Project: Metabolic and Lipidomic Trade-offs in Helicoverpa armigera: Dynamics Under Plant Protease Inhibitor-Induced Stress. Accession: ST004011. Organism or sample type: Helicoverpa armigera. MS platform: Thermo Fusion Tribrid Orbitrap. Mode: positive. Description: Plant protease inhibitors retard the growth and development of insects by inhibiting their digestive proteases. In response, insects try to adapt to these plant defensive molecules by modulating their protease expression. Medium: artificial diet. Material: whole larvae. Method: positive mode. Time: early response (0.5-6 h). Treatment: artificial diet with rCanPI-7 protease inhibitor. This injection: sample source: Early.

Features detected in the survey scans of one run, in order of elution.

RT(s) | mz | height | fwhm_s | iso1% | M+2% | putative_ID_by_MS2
570 | 673.524 | 5.8e6 | 17 | 41 | 10 | C37H73N2O6P [M+H]+
570 | 599.461 | 3.2e6 | 30 | 42 | 8 |
570 | 577.479 | 1.9e6 | 22 | 35 | 6 |
575 | 728.518 | 3.8e6 | 15 | 40 | 9 | C40H75NO8P+
577 | 653.471 | 2.4e6 | 17 | 35 | - |
579 | 663.527 | 5.6e6 | 15 | 43 | 9 | C39H71N2O6+
581 | 512.501 | 3.4e8 | 15 | 35 | 6 | C32H66NO3+
581 | 689.542 | 9.1e6 | 17 | 47 | 12 |
581 | 534.482 | 1.6e6 | 11 | 37 | - | C32H65NNaO3+
581 | 513.493 | 1.6e6 | 8 | - | - |
587 | 754.534 | 1.8e7 | 17 | 46 | 12 |
587 | 804.549 | 8.9e6 | 13 | 53 | 14 | C46H79NO8P+
587 | 711.524 | 2.6e6 | 17 | 39 | 10 | C41H72N2NaO6+
587 | 776.516 | 2.0e6 | 11 | 50 | - |
589 | 760.485 | 3.8e6 | 13 | 48 | - | C41H72NNaO8P+
589 | 597.446 | 3.2e6 | 15 | 39 | - |
591 | 738.503 | 6.6e7 | 13 | 46 | 11 | PE 36:5, C41H72NO8P [M+H]+
591 | 431.350 | 8.2e6 | 13 | 30 | 6 |
591 | 575.465 | 5.4e6 | 17 | 39 | 6 |
591 | 633.493 | 3.8e6 | 13 | 36 | 7 |
591 | 712.487 | 1.3e6 | 22 | - | - | C39H71NO8P+
592 | 802.533 | 3.3e7 | 13 | 48 | 9 | C44H78NO8P [M+Na]+
592 | 781.509 | 1.7e6 | 7 | 23 | - |
592 | 818.507 | 1.3e6 | 13 | 42 | - | C44H78KNO8P+
594 | 780.552 | 5.4e8 | 13 | 48 | 13 | C44H78NO8P [M+H]+
594 | 852.557 | 5.6e6 | 15 | 40 | 13 | PI 34:2, C43H79O13P [M+NH4]+
594 | 835.531 | 1.4e6 | 15 | 37 | - | C43H79O13P [M+H]+
596 | 675.542 | 4.8e7 | 11 | 43 | 9 | C37H75N2O6P [M+H]+
596 | 592.491 | 1.2e7 | 19 | 42 | - |
596 | 697.524 | 3.5e6 | 13 | 46 | 10 | C37H75N2NaO6P+
596 | 780.514 | 3.2e6 | 13 | 47 | 13 |
596 | 780.595 | 2.5e6 | 11 | 33 | - |
596 | 803.035 | 2.5e6 | 9 | 12 | - |
596 | 665.546 | 2.1e6 | 22 | 50 | - | C39H73N2O6+
596 | 870.521 | 2.0e6 | 18 | 58 | 13 |
596 | 780.498 | 1.3e6 | 9 | 40 | - |
598 | 409.403 | 3.1e6 | 16 | 32 | 4 | C27H53O2+
601 | 584.561 | 2.1e6 | 15 | 39 | 8 |
603 | 506.420 | 1.6e6 | 15 | 33 | - | C31H56NO4+
605 | 471.383 | 6.3e6 | 15 | 31 | 5 | C31H51O3+
